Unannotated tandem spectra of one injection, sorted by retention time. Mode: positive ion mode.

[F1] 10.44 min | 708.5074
strong (>30%): 495.260 551.326 607.389 663.452 706.481
medium (5-30%): 124.093 260.130 288.115 291.227 295.107 367.175 382.217 403.209 423.192 551.489 552.332 608.391 608.510 609.405 664.455 675.448 705.530

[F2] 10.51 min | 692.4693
strong (>30%): 632.450 689.479 692.470
medium (5-30%): 251.094 268.100 274.168 284.140 294.207 311.137 345.190 387.221 396.262 414.301 521.381 577.360 607.382 611.467 628.451 629.461 633.454 688.472 690.479

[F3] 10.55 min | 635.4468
strong (>30%): 633.435 635.449
medium (5-30%): 125.093 140.073 172.817 196.979 244.167 269.148 311.287 348.158 377.272 378.183 381.795 394.862 411.187 505.312 521.316 522.261 523.319 525.323 574.444 626.101

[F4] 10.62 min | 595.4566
strong (>30%): 595.453
medium (5-30%): 88.904 191.024 192.137 195.062 225.077 226.256 262.106 262.131 263.110 264.122 307.776 315.185 350.112 406.184 457.142 481.221 517.208 519.314 535.320 552.398 592.383

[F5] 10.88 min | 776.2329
strong (>30%): 299.063 355.071 356.069 359.033 371.101 372.104 429.090 430.095 445.125
medium (5-30%): 113.074 215.181 281.054 284.208 285.007 285.060 297.080 300.060 360.036 373.090 418.032 446.123 569.313

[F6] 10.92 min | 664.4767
strong (>30%): 552.350 664.477
medium (5-30%): 140.075 175.062 207.102 231.118 260.134 311.291 324.156 363.183 380.204 391.347 399.220 414.844 473.245 492.328 553.352 554.353 607.380 608.422 661.466 662.495

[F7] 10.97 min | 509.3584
strong (>30%): 397.233 509.361
medium (5-30%): 202.053 211.112 229.175 233.283 237.100 254.991 284.241 285.109 291.245 327.093 363.376 371.166 372.216 375.152 398.236 439.187 449.428 469.318 507.342 507.772

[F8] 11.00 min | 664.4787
strong (>30%): 495.261 552.349 662.494 664.483
medium (5-30%): 82.950 117.988 209.119 234.144 260.130 283.102 291.230 309.838 373.349 496.276 510.375 550.371 553.362 605.608 607.385 608.391 621.551 661.449

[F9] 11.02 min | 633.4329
strong (>30%): 521.308 633.433
medium (5-30%): 139.081 147.118 149.138 226.156 247.208 258.083 271.101 284.131 341.272 362.267 399.169 410.189 471.397 495.340 509.082 513.370 522.981 533.378 630.308 631.486

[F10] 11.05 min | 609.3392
strong (>30%): 609.342
medium (5-30%): 133.092 149.060 149.089 177.130 216.115 223.063 223.217 241.268 261.141 282.315 283.264 284.325 310.316 331.176 428.381 459.074 487.271 489.314 523.604 606.435 607.502

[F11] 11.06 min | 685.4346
strong (>30%): 685.434
medium (5-30%): 101.075 121.109 173.119 178.995 184.898 235.020 280.201 315.203 326.917 343.225 351.218 355.905 384.145 385.221 505.853 517.390 548.174 559.400 579.488 682.306 683.745

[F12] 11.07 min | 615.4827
strong (>30%): 177.091 469.347
medium (5-30%): 132.991 147.080 160.115 178.097 189.098 193.122 240.192 251.241 265.182 281.163 309.204 337.234 338.233 347.284 479.331 493.284 498.388 517.385 550.480 613.341

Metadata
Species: Mus musculus
Instrument: maXis
Run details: genotype: germ free; sex: female; extract: ethanol-water (9:1); health: healthy; method: extraction ethanol-water (9:1); C18 positive ESI
Data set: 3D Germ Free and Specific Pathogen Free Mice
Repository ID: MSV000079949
